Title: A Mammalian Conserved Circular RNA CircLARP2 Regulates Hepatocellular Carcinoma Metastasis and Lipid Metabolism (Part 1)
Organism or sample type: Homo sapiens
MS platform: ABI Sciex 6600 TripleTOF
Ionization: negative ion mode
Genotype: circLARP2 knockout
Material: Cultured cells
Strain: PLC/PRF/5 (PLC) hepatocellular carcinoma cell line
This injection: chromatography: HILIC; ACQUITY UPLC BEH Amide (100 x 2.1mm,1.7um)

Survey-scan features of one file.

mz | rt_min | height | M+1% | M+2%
1330.2183 | 14.29 | 1.7e5 | 64 | 86
808.6033 | 14.29 | 1.4e5 | - | -
1127.6431 | 14.29 | 1.4e5 | - | -
1059.6564 | 14.29 | 1.4e5 | - | -
392.3912 | 14.29 | 1.3e5 | - | -
1133.6603 | 14.29 | 1.2e5 | 58 | -
652.6270 | 14.29 | 1.0e5 | - | -
1249.8563 | 14.31 | 6.2e5 | 76 | 37
791.5396 | 14.31 | 2.9e5 | 69 | -
1203.8521 | 14.31 | 2.7e5 | 77 | 29
1317.8442 | 14.31 | 1.6e5 | 86 | 40
966.6785 | 14.31 | 1.3e5 | 61 | -
781.5103 | 14.31 | 1.2e5 | - | -
673.4838 | 14.31 | 9.9e4 | - | -
812.6567 | 14.31 | 9.7e4 | - | -
894.6237 | 14.31 | 9.2e4 | 85 | -
902.6881 | 14.33 | 4.8e5 | 62 | 19
815.6966 | 14.33 | 1.1e5 | - | -
1063.6600 | 14.34 | 1.2e5 | - | -
1009.6884 | 14.36 | 6.3e5 | 57 | 20
1077.6757 | 14.36 | 2.9e5 | 60 | -
1003.6709 | 14.36 | 1.8e5 | 58 | -
1145.6635 | 14.36 | 1.5e5 | 62 | -
1071.6582 | 14.36 | 1.5e5 | 61 | -
831.5988 | 14.36 | 1.4e5 | - | -
230.9564 | 14.36 | 1.2e5 | - | -
1139.6459 | 14.36 | 1.1e5 | 67 | -
986.7594 | 14.38 | 5.9e5 | 67 | 26
863.6790 | 14.38 | 1.6e5 | 58 | 54
931.6651 | 14.38 | 1.3e5 | 60 | 52
1028.7320 | 14.38 | 1.1e5 | 55 | -
960.7470 | 14.40 | 4.4e5 | 74 | 28
708.6461 | 14.40 | 1.2e5 | - | -
1054.7492 | 14.40 | 1.1e5 | 72 | -
1276.8182 | 14.41 | 4.0e5 | 70 | 30
1012.7782 | 14.41 | 3.0e5 | 68 | 25
1162.8249 | 14.41 | 1.7e5 | 81 | 36
808.6196 | 14.43 | 3.4e5 | 57 | -
1344.8066 | 14.43 | 1.8e5 | 58 | 30
1198.8027 | 14.43 | 1.6e5 | 66 | 46
